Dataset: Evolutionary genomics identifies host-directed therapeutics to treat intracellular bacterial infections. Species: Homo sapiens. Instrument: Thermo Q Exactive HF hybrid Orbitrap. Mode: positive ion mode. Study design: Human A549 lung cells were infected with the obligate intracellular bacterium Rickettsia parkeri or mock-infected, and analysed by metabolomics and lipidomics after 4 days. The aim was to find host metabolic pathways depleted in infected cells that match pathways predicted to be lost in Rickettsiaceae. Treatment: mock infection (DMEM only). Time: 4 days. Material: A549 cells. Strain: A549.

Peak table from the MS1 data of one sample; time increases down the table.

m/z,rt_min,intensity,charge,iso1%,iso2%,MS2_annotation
785.6543,6.48,3.7e7,-,-,-,SM 40:2;O2; C45H89N2O6P [M+H]+
746.5703,6.50,6.4e8,1,46,12,
754.5747,6.50,1.0e8,1,45,-,
605.5505,6.50,1.7e7,-,-,-,C39H73O4+
1492.1316,6.51,5.7e7,1,85,46,
1500.1367,6.51,1.5e7,1,105,53,
799.6704,6.52,1.4e8,1,56,15,SM 41:2;O2; C46H91N2O6P [M+H]+
746.6052,6.53,8.3e7,1,49,-,
802.6318,6.53,4.4e7,1,51,14,PC 37:1; C45H88NO8P [M+H]+
831.6949,6.53,1.6e7,1,52,16,C47H96N2O7P+
773.6549,6.53,1.6e7,1,48,12,C44H89N2O6P [M+H]+
866.6633,6.55,3.0e7,1,52,18,
848.6529,6.55,1.7e7,1,51,-,PC O-42:6; C50H90NO7P [M+H]+
798.6372,6.56,2.3e8,-,-,-,PC O-38:3; C46H88NO7P [M+H]+
636.5564,6.56,1.6e7,1,45,9,DG 36:3; C39H70O5 [M+NH4]+
799.6385,6.58,1.1e8,-,-,-,
822.5999,6.58,1.3e7,1,55,18,
772.6214,6.58,6.4e8,1,48,-,PC O-36:2; C44H86NO7P [M+H]+
1265.8456,6.58,1.2e7,1,80,36,
1544.2361,6.59,1.6e7,1,98,94,
1520.2359,6.61,2.8e7,1,99,-,
773.5895,6.61,2.0e7,-,-,-,
748.6217,6.63,7.2e8,1,46,12,
1522.2482,6.63,2.1e7,-,-,-,
1496.2359,6.63,1.6e7,1,96,49,C84H173N2O14P2+
799.6705,6.64,1.7e7,-,-,-,SM 41:2;O2; C46H91N2O6P [M+H]+
828.6474,6.65,2.2e7,-,-,-,C47H91NO8P+
803.6649,6.66,2.4e7,1,61,16,
1523.2536,6.66,1.7e7,1,50,18,
780.5899,6.68,2.8e7,1,51,-,
754.5745,6.68,1.9e8,1,48,13,
565.5667,6.68,5.0e7,1,37,7,
666.6873,6.68,1.6e7,1,56,13,
652.6715,6.68,1.4e7,1,54,12,
1528.2049,6.68,1.4e7,1,98,60,
774.6370,6.70,9.5e8,1,49,13,PC O-36:1; C44H88NO7P [M+H]+
1548.2668,6.70,2.4e7,1,104,51,
850.6684,6.74,2.1e7,-,-,-,PC O-42:5; C50H92NO7P [M+H]+
796.6188,6.74,2.0e7,1,50,-,
892.6790,6.74,1.9e7,1,57,18,PC 44:5; C52H94NO8P [M+H]+
824.6527,6.75,3.4e7,1,51,-,PC O-40:4; C48H90NO7P [M+H]+
829.6808,6.76,3.1e7,1,54,18,
851.6715,6.76,1.3e7,1,30,-,
649.5165,6.76,1.2e7,1,47,12,
644.5614,6.77,6.6e7,1,48,11,
627.5349,6.77,2.2e7,1,44,11,
670.5769,6.78,1.5e7,1,47,15,
800.6528,6.80,2.5e8,1,51,14,PC O-38:2; C46H90NO7P [M+H]+
835.6664,6.80,1.5e7,1,57,-,C47H93N2NaO6P+
730.5748,6.82,1.3e8,1,45,12,
1543.2521,6.83,1.9e7,1,103,51,
798.6009,6.83,1.8e7,1,50,-,C45H85NO8P+
813.6847,6.86,1.5e9,1,53,15,SM 42:2;O2; C47H93N2O6P [M+H]+
787.6692,6.89,4.4e8,1,51,14,
790.6320,6.90,3.7e7,1,51,13,PC 36:0; C44H88NO8P [M+H]+
548.5039,6.91,1.1e8,1,38,8,
846.6217,6.92,2.7e7,1,49,13,PS 40:1; C46H88NO10P [M+H]+
872.6377,6.92,2.1e7,1,52,14,PS 42:2; C48H90NO10P [M+H]+
818.6524,6.93,3.0e7,1,21,-,
824.6526,6.93,2.1e7,-,-,-,PC O-40:4; C48H90NO7P [M+H]+
839.7003,6.93,5.6e7,1,55,16,SM 44:3;O2; C49H95N2O6P [M+H]+
756.5903,6.93,3.1e7,1,49,-,
829.6794,6.94,1.5e7,1,49,-,
816.6479,6.95,2.1e8,1,51,-,PC 38:1; C46H90NO8P [M+H]+
842.6635,6.97,2.1e8,1,53,15,PC 40:2; C48H92NO8P [M+H]+
586.5409,7.00,1.2e7,1,43,8,DG 32:0; C35H68O5 [M+NH4]+
868.6791,7.01,7.6e7,1,56,16,PC 42:3; C50H94NO8P [M+H]+
646.5770,7.01,1.9e7,1,46,11,
788.6518,7.01,1.6e7,1,47,12,PC O-37:1; C45H90NO7P [M+H]+
617.5117,7.05,3.7e7,1,40,11,C37H70O5 [M+Na]+
612.5565,7.05,1.3e8,1,44,10,DG 34:1; C37H70O5 [M+NH4]+
662.5721,7.05,1.2e8,1,45,12,DG 38:4; C41H72O5 [M+NH4]+
826.6706,7.05,5.1e7,1,49,15,PC O-40:3; C48H92NO7P [M+H]+
667.5273,7.06,1.6e7,1,51,12,
816.7033,7.07,6.0e7,-,-,-,
339.2891,7.07,2.1e7,1,23,2,C21H39O3+
638.5721,7.09,1.1e8,1,43,10,DG 36:2; C39H72O5 [M+NH4]+
815.7000,7.10,1.2e8,-,-,-,SM 42:1;O2; C47H95N2O6P [M+H]+
643.5273,7.10,2.3e7,1,43,-,C39H72NaO5+
817.7071,7.10,1.6e7,1,19,-,
789.6852,7.12,4.0e7,1,50,14,SM 40:0;O2; C45H93N2O6P [M+H]+
810.6821,7.12,3.7e7,1,54,16,HexCer 42:2;O2; C48H91NO8 [M+H]+
774.6011,7.13,1.3e7,-,-,-,C43H85NO8P+
782.6063,7.16,2.5e7,1,50,-,
784.6666,7.17,1.6e7,1,54,14,HexCer 40:1;O2; C46H89NO8 [M+H]+
894.6947,7.17,1.4e7,1,66,21,PC 44:4; C52H96NO8P [M+H]+
827.7017,7.17,6.5e7,1,56,16,
800.6168,7.17,2.2e7,1,41,13,C45H87NO8P+
850.6317,7.17,1.2e7,1,62,19,C49H89NO8P+
801.6863,7.20,1.7e8,1,54,15,
852.6842,7.20,1.2e7,-,-,-,PC O-42:4; C50H94NO7P [M+H]+
646.6138,7.22,3.0e7,1,48,12,
800.6542,7.24,4.3e7,-,-,-,PC O-38:2; C46H90NO7P [M+H]+
826.6699,7.24,2.9e7,1,37,-,PC O-40:3; C48H92NO7P [M+H]+
776.6533,7.30,3.9e7,1,51,14,PC O-36:0; C44H90NO7P [M+H]+
831.6953,7.32,7.9e7,1,53,15,C47H96N2O7P+
814.6771,7.32,1.8e7,1,45,-,
802.6688,7.35,1.7e8,1,51,14,PC O-38:1; C46H92NO7P [M+H]+
828.6836,7.36,4.6e7,1,54,15,PC O-40:2; C48H94NO7P [M+H]+
646.6137,7.37,1.6e7,1,50,10,Cer 42:3;O2; C42H79NO3 [M+H]+
593.5983,7.37,1.3e7,1,44,9,
664.5879,7.38,2.2e7,1,45,-,
822.6739,7.42,2.0e7,1,53,13,
672.5929,7.45,1.4e7,1,47,13,
758.6060,7.47,2.4e7,1,49,-,
841.7156,7.49,1.7e8,1,56,16,SM 44:2;O2; C49H97N2O6P [M+H]+
844.6789,7.52,8.6e7,-,-,-,PC 40:1; C48H94NO8P [M+H]+
846.6850,7.52,1.4e7,-,-,-,
815.7003,7.54,1.3e9,1,53,15,SM 42:1;O2; C47H95N2O6P [M+H]+
845.6818,7.54,4.6e7,-,-,-,
874.6539,7.55,1.3e7,1,59,-,PS 42:1; C48H92NO10P [M+H]+
837.6819,7.57,3.1e7,1,53,13,
664.5878,7.57,9.1e7,1,46,12,
870.6946,7.58,1.8e8,1,56,18,PC 42:2; C50H96NO8P [M+H]+
896.7103,7.59,6.4e7,1,54,18,PC 44:3; C52H98NO8P [M+H]+
669.5431,7.59,1.5e7,1,47,12,
555.5350,7.60,1.8e7,1,40,8,
664.6237,7.60,1.6e7,1,47,-,
577.5170,7.60,1.2e7,1,41,7,
810.6817,7.62,3.1e7,-,-,-,HexCer 42:2;O2; C48H91NO8 [M+H]+
581.5507,7.63,3.5e7,1,44,10,
598.5773,7.63,1.7e7,1,42,11,
563.5400,7.63,1.3e7,1,37,7,
603.5327,7.64,1.7e7,1,43,9,
828.6926,7.65,1.7e8,1,53,16,
811.6852,7.65,1.6e7,1,30,-,
850.6743,7.65,1.6e7,1,52,-,
640.5879,7.70,2.3e7,1,44,10,DG 36:1; C39H74O5 [M+NH4]+
645.5434,7.70,1.5e7,1,46,11,
666.6034,7.75,1.5e7,-,-,-,C41H80NO5+
828.6474,7.76,1.3e7,1,49,15,C47H91NO8P+
817.7160,7.77,3.2e7,1,51,15,SM 42:0;O2; C47H97N2O6P [M+H]+
670.6110,7.77,2.4e7,1,44,11,
648.6291,7.78,1.3e8,1,47,12,Cer 42:2;O2; C42H81NO3 [M+H]+
630.6186,7.78,3.5e7,1,46,-,Cer 42:2;O2; C42H81NO3 [M+H-H2O]+
735.7338,7.78,1.2e7,1,55,17,
812.6977,7.81,5.1e7,1,57,16,HexCer 42:1;O2; C48H93NO8 [M+H]+
622.6136,7.81,3.2e7,1,46,10,Cer 40:1;O2; C40H79NO3 [M+H]+
632.6340,7.81,2.4e7,1,50,10,
834.6793,7.81,1.4e7,1,54,17,
829.7185,7.86,2.9e7,1,54,15,
830.6998,7.97,1.7e7,1,53,16,PC O-40:1; C48H96NO7P [M+H]+
872.7107,8.13,3.4e7,1,58,19,PC 42:1; C50H98NO8P [M+H]+
666.6398,8.14,4.2e7,1,47,12,
648.6292,8.14,2.0e7,1,48,-,
636.6293,8.14,1.9e7,1,47,11,Cer 41:1;O2; C41H81NO3 [M+H]+
688.6216,8.14,1.5e7,1,46,11,
898.7264,8.15,5.7e7,1,57,18,PC 44:2; C52H100NO8P [M+H]+
843.7320,8.15,3.1e7,1,55,17,SM 44:1;O2; C49H99N2O6P [M+H]+
846.6952,8.15,1.2e7,1,54,30,PC 40:0; C48H96NO8P [M+H]+
676.6605,8.40,2.0e7,1,46,12,Cer 44:2;O2; C44H85NO3 [M+H]+
650.6450,8.44,1.3e8,1,46,11,Cer 42:1;O2; C42H83NO3 [M+H]+
632.6344,8.45,3.6e7,1,47,-,
751.7653,8.45,1.4e7,1,55,16,
737.7492,8.45,1.2e7,1,53,14,
672.6268,8.46,3.7e7,1,49,12,
634.6499,8.46,2.5e7,1,48,11,
900.7421,8.78,1.6e7,1,60,19,PC 44:1; C52H102NO8P [M+H]+
636.6657,9.01,2.3e7,1,48,10,
1364.9599,9.17,2.0e7,-,-,-,
1365.9633,9.19,1.6e7,1,45,17,
764.6763,9.20,2.0e7,1,54,15,
1390.9756,9.22,9.6e7,1,87,40,
790.6919,9.23,3.0e7,1,57,18,TG 46:3; C49H88O6 [M+NH4]+
1416.9901,9.28,6.6e7,1,87,40,
1443.0056,9.37,2.5e7,1,90,44,
866.7232,9.40,2.8e7,1,64,-,TG 52:7; C55H92O6 [M+NH4]+
1404.9903,9.41,1.2e7,1,88,41,
816.7075,9.42,1.8e7,1,60,-,
892.7386,9.48,3.7e7,1,64,-,TG 54:8; C57H94O6 [M+NH4]+
885.6723,9.51,1.2e7,1,62,21,
964.8113,9.52,1.5e7,1,75,29,
950.7955,9.54,1.7e7,1,75,27,
880.7176,9.54,3.9e8,1,66,22,
863.6912,9.54,4.0e7,1,68,25,
1392.9905,9.56,4.2e7,1,89,40,
842.7229,9.58,2.4e7,1,64,-,TG 50:5; C53H92O6 [M+NH4]+
918.7543,9.58,2.4e7,1,69,-,
1419.0052,9.61,2.0e8,1,87,40,
1401.9790,9.61,1.8e7,1,89,46,
968.7696,9.61,1.5e7,1,70,-,TG 60:12; C63H98O6 [M+NH4]+
1423.9560,9.61,1.3e7,1,98,46,
766.6916,9.62,6.6e7,1,52,14,TG 44:1; C47H88O6 [M+NH4]+
994.7853,9.63,1.4e7,1,73,31,TG 62:13; C65H100O6 [M+NH4]+
862.7855,9.66,2.1e7,1,61,20,
792.7073,9.67,1.9e8,1,55,17,
1445.0205,9.68,9.9e7,1,87,42,
876.8008,9.69,1.6e7,-,-,-,
820.7297,9.72,4.3e7,1,22,-,
888.8015,9.72,2.2e7,1,64,-,
818.7230,9.75,2.3e8,1,56,-,
1471.0363,9.75,3.2e7,1,89,44,
902.8167,9.75,2.0e7,1,63,21,C57H108NO6+
944.7698,9.75,1.2e7,1,69,-,C61H102NO6+
844.7387,9.79,1.4e8,1,60,-,TG 50:4; C53H94O6 [M+NH4]+
1433.0210,9.81,2.7e7,1,86,40,
868.7386,9.84,3.8e7,1,64,-,TG 52:6; C55H94O6 [M+NH4]+
894.7544,9.88,1.4e8,1,65,-,
806.7232,9.91,1.7e7,-,-,-,TG 47:2; C50H92O6 [M+NH4]+
920.7700,9.92,1.7e8,1,66,-,
1421.0214,9.94,4.4e7,1,81,38,
990.8483,9.94,1.2e7,1,64,-,
914.8174,9.97,1.2e7,1,69,-,
928.8320,9.97,1.2e7,-,-,-,
1430.0101,9.97,1.4e7,-,-,-,
1447.0372,9.99,1.7e8,1,89,41,
946.7857,9.99,5.5e7,1,67,-,
832.7389,9.99,2.9e7,1,57,-,TG 49:3; C52H94O6 [M+NH4]+
1431.0136,10.00,1.3e7,1,48,-,
940.8330,10.00,1.3e7,1,64,-,
870.7545,10.02,1.4e8,1,62,-,TG 52:5; C55H96O6 [M+NH4]+
858.7544,10.03,1.8e7,1,60,-,TG 51:4; C54H96O6 [M+NH4]+
897.7734,10.03,5.0e7,-,-,-,
1473.0525,10.03,4.3e7,1,92,-,
768.7075,10.05,2.6e7,1,52,-,
1475.0595,10.07,1.9e7,-,-,-,
879.8201,10.07,1.3e7,1,31,-,
896.7700,10.08,7.9e7,-,-,-,
794.7233,10.09,2.3e8,1,55,17,
864.8016,10.11,2.5e7,1,62,21,
878.8161,10.11,2.2e7,-,-,-,
904.8323,10.13,4.3e7,-,-,-,
820.7390,10.14,6.2e8,1,57,17,TG 48:2; C51H94O6 [M+NH4]+
890.8173,10.14,5.7e7,1,61,21,
825.6942,10.14,1.4e7,1,56,-,C51H94O6 [M+Na]+
549.4877,10.14,1.2e7,-,-,-,C35H65O4+
972.8016,10.14,1.4e7,1,65,-,TG 60:10; C63H102O6 [M+NH4]+
905.8356,10.15,2.7e7,1,33,-,
846.7546,10.19,6.8e8,1,59,19,TG 50:3; C53H96O6 [M+NH4]+
954.7920,10.20,1.6e7,1,82,27,
916.8328,10.20,5.6e7,1,66,24,
930.8481,10.20,4.6e7,1,63,22,
851.7097,10.22,1.7e7,1,61,17,C53H96O6 [M+Na]+
884.7703,10.22,1.2e7,-,-,-,TG 53:5; C56H98O6 [M+NH4]+
872.7701,10.26,3.5e8,1,63,-,
956.8633,10.27,2.2e7,1,67,-,
942.8484,10.28,2.8e7,1,67,-,
1423.0368,10.29,2.0e7,1,89,44,
922.7856,10.31,2.5e8,1,68,-,
1006.8793,10.31,1.2e7,1,67,-,
949.8044,10.32,1.2e8,-,-,-,
1449.0520,10.32,2.2e7,1,81,41,
808.7388,10.32,2.0e7,1,55,16,
992.8640,10.32,1.3e7,1,70,-,
948.8012,10.34,1.7e8,-,-,-,
834.7545,10.35,5.5e7,1,65,-,TG 49:2; C52H96O6 [M+NH4]+
1475.0683,10.35,5.4e7,1,86,46,
860.7701,10.39,7.3e7,1,61,-,TG 51:3; C54H98O6 [M+NH4]+
974.8167,10.39,2.6e7,1,61,-,TG 60:9; C63H104O6 [M+NH4]+
968.8636,10.43,1.5e7,1,66,-,
898.7856,10.44,2.5e8,1,64,-,TG 54:5; C57H100O6 [M+NH4]+
982.8785,10.44,1.5e7,1,63,26,
854.7602,10.45,2.8e7,1,63,23,
924.8009,10.46,1.4e8,1,64,-,TG 56:6; C59H102O6 [M+NH4]+
886.7853,10.46,3.6e7,1,61,-,TG 53:4; C56H100O6 [M+NH4]+
880.7756,10.47,7.8e7,1,67,20,
906.7904,10.49,2.7e7,1,69,24,
829.7980,10.50,6.1e7,1,55,15,
796.7389,10.50,3.9e7,1,63,18,TG 46:0; C49H94O6 [M+NH4]+
892.8326,10.52,5.0e7,1,63,21,
907.8509,10.52,2.2e7,1,35,-,
549.4874,10.52,1.7e7,1,44,-,C35H65O4+
822.7546,10.54,5.0e8,1,57,17,TG 48:1; C51H96O6 [M+NH4]+
853.7253,10.54,1.6e7,1,63,16,
848.7701,10.54,1.1e9,1,60,20,TG 50:2; C53H98O6 [M+NH4]+
934.8701,10.54,1.5e7,-,-,-,
918.8481,10.55,9.0e7,-,-,-,
906.8471,10.55,3.5e7,-,-,-,
890.8017,10.56,1.4e7,1,37,-,
932.8630,10.56,6.2e7,1,70,-,
919.8515,10.59,5.9e7,1,34,9,
904.8321,10.59,1.6e7,1,62,-,
912.8011,10.59,1.6e7,1,69,-,TG 55:5; C58H102O6 [M+NH4]+
575.5031,10.59,1.5e7,1,44,-,
977.8357,10.60,2.4e7,-,-,-,
874.7857,10.61,1.0e9,1,63,21,
959.8824,10.62,4.2e7,1,31,9,
915.8119,10.62,1.8e7,1,70,-,
879.7412,10.62,1.6e7,1,50,16,
944.8638,10.63,7.8e7,1,67,25,
930.8475,10.64,1.3e7,1,68,-,C59H112NO6+
958.8789,10.65,5.5e7,-,-,-,
971.8830,10.66,2.4e7,-,-,-,
970.8796,10.68,3.2e7,-,-,-,
900.8013,10.69,4.3e8,1,62,-,
984.8944,10.70,2.5e7,1,72,-,
780.7440,10.73,1.2e7,1,59,17,C49H94O5 [M+NH4]+
950.8163,10.74,6.6e7,1,65,-,TG 58:7; C61H104O6 [M+NH4]+
836.7701,10.74,3.8e7,1,58,20,TG 49:1; C52H98O6 [M+NH4]+
976.8319,10.74,3.3e7,-,-,-,TG 60:8; C63H106O6 [M+NH4]+
806.7597,10.75,3.6e7,1,61,18,
906.7955,10.75,1.7e7,1,74,-,
862.7859,10.77,1.0e8,1,61,20,TG 51:2; C54H100O6 [M+NH4]+
833.7787,10.78,2.0e7,1,32,-,
888.8014,10.80,9.6e7,1,63,23,TG 53:3; C56H102O6 [M+NH4]+
832.7753,10.80,3.4e7,-,-,-,
926.8168,10.81,2.6e8,1,66,-,TG 56:5; C59H104O6 [M+NH4]+
996.8950,10.81,1.5e7,1,78,-,
1010.9101,10.82,1.5e7,1,69,27,
952.8317,10.84,1.1e8,1,69,26,TG 58:6; C61H106O6 [M+NH4]+
858.7910,10.87,1.4e7,1,63,-,
908.8066,10.87,1.6e8,1,69,24,
882.7913,10.87,1.1e8,1,64,-,
934.8218,10.87,3.6e7,1,71,28,
978.8455,10.88,4.8e7,1,70,-,
914.8161,10.88,3.6e7,1,66,-,TG 55:4; C58H104O6 [M+NH4]+
940.8322,10.91,1.9e7,1,63,-,TG 57:5; C60H106O6 [M+NH4]+
1004.8622,10.91,1.7e7,1,79,-,C65H114NO6+
934.8782,10.92,3.7e7,1,59,-,
920.8641,10.93,5.0e7,-,-,-,
850.7859,10.96,5.4e8,1,60,19,
960.8944,10.96,6.6e7,1,69,23,
921.8669,10.96,3.5e7,-,-,-,
824.7704,10.96,2.8e7,1,62,-,
932.8636,10.96,1.5e7,1,66,-,C59H114NO6+
603.5342,10.96,1.4e7,1,43,-,C39H71O4+
946.8795,10.97,9.4e7,1,66,26,C60H116NO6+
917.8279,10.97,2.3e7,1,64,25,
876.8017,10.97,1.3e9,1,61,21,TG 52:2; C55H102O6 [M+NH4]+
577.5186,10.97,2.3e7,1,41,-,C37H69O4+
902.8171,10.99,8.9e8,1,64,22,TG 54:3; C57H104O6 [M+NH4]+
943.8444,10.99,1.4e7,1,78,27,
972.8950,11.01,5.6e7,1,69,27,C62H118NO6+
986.9106,11.01,4.1e7,1,70,30,C63H120NO6+
369.3515,11.01,2.8e7,1,30,5,C27H45+
881.7565,11.01,1.6e7,1,58,16,
907.7727,11.02,1.7e7,1,56,-,
884.8060,11.03,3.3e7,1,64,-,
998.9107,11.06,1.7e7,1,70,-,
1012.9259,11.07,1.4e7,1,73,-,
928.8327,11.07,2.6e8,1,68,-,TG 56:4; C59H106O6 [M+NH4]+
782.7596,11.10,1.2e7,1,56,15,C49H96O5 [M+NH4]+
808.7755,11.12,7.9e7,1,56,17,C51H98O5 [M+NH4]+
954.8483,11.14,1.5e8,1,70,27,TG 58:5; C61H108O6 [M+NH4]+
864.8011,11.14,3.1e7,1,61,20,
535.5086,11.14,1.4e7,1,34,-,
834.7911,11.15,1.5e8,1,62,18,
890.8169,11.15,7.8e7,1,66,22,
563.5399,11.15,1.6e7,1,40,7,
918.8854,11.15,1.3e7,1,65,-,
904.8698,11.15,1.3e7,1,64,24,
860.8068,11.16,8.2e7,1,63,21,C55H102O5 [M+NH4]+
916.8325,11.16,6.4e7,1,60,21,TG 55:3; C58H106O6 [M+NH4]+
980.8633,11.19,7.3e7,1,75,28,C63H114NO6+
1006.8780,11.22,3.0e7,1,78,-,C65H116NO6+
942.8474,11.22,2.1e7,1,66,26,TG 57:4; C60H108O6 [M+NH4]+
910.8230,11.27,5.6e7,1,68,-,
936.8384,11.27,4.9e7,1,71,-,
886.8220,11.29,3.9e7,1,61,-,
878.8172,11.32,3.1e8,1,62,20,TG 52:1; C55H104O6 [M+NH4]+
988.9259,11.32,4.1e7,1,72,27,
962.9091,11.32,2.6e7,1,67,26,
976.9178,11.32,1.3e7,1,26,5,
948.8949,11.33,3.1e7,1,64,24,
852.8015,11.33,1.5e7,1,56,21,
904.8328,11.35,6.2e8,1,63,21,TG 54:2; C57H106O6 [M+NH4]+
932.8549,11.35,9.5e7,1,24,8,
974.9108,11.35,5.0e7,1,71,-,
881.8269,11.35,1.5e7,-,-,-,
909.7879,11.35,1.3e7,-,-,-,C57H106O6 [M+Na]+
1000.9265,11.36,2.7e7,1,75,29,
1014.9416,11.36,2.4e7,1,74,25,C65H124NO6+
930.8482,11.38,3.9e8,1,64,-,
956.8637,11.41,1.4e8,1,68,25,TG 58:4; C61H110O6 [M+NH4]+
938.8533,11.41,1.9e7,1,69,-,
982.8793,11.46,6.8e7,1,72,29,TG 60:5; C63H112O6 [M+NH4]+
1032.8950,11.46,1.4e7,1,72,-,
920.9004,11.48,1.8e7,1,72,24,
946.9163,11.48,1.5e7,1,66,24,
932.9009,11.48,1.5e7,1,71,23,
836.8068,11.49,2.0e8,1,59,19,C53H102O5 [M+NH4]+
862.8223,11.49,1.9e8,1,62,20,
537.5237,11.49,1.8e7,1,41,10,
906.8850,11.49,1.7e7,1,71,24,
810.7910,11.49,4.2e7,1,57,17,
563.5398,11.49,3.7e7,1,42,-,
589.5554,11.49,1.2e7,1,46,-,
888.8380,11.51,4.7e7,1,66,23,C57H106O5 [M+NH4]+
1008.8946,11.51,4.1e7,1,75,30,
918.8468,11.51,2.7e7,1,68,19,
944.8634,11.52,2.6e7,1,66,21,C60H114NO6+
1034.9091,11.54,1.2e7,-,-,-,
914.8536,11.62,3.5e7,1,68,24,
940.8689,11.66,1.4e7,1,67,-,C61H114NO5+
1017.9608,11.67,1.4e7,1,38,-,
958.8797,11.69,2.9e8,1,68,26,TG 58:3; C61H112O6 [M+NH4]+
932.8642,11.69,2.5e8,1,66,22,TG 56:2; C59H110O6 [M+NH4]+
906.8487,11.69,9.2e7,1,65,22,TG 54:1; C57H108O6 [M+NH4]+
1042.9735,11.69,2.1e7,1,71,27,C67H128NO6+
1016.9571,11.69,1.9e7,-,-,-,
1028.9579,11.69,1.8e7,1,79,34,
1002.9423,11.69,1.7e7,1,76,30,
984.8951,11.71,1.2e8,1,72,28,TG 60:4; C63H114O6 [M+NH4]+
1010.9106,11.81,3.7e7,1,77,-,TG 62:5; C65H116O6 [M+NH4]+
864.8381,11.84,1.1e8,1,58,19,
890.8537,11.84,7.3e7,1,63,22,C57H112NO5+
972.8949,11.84,3.4e7,1,67,22,TG 59:3; C62H114O6 [M+NH4]+
838.8223,11.84,3.0e7,1,62,17,
946.8788,11.84,2.5e7,1,65,19,
1036.9257,11.84,2.3e7,1,69,-,C67H122NO6+
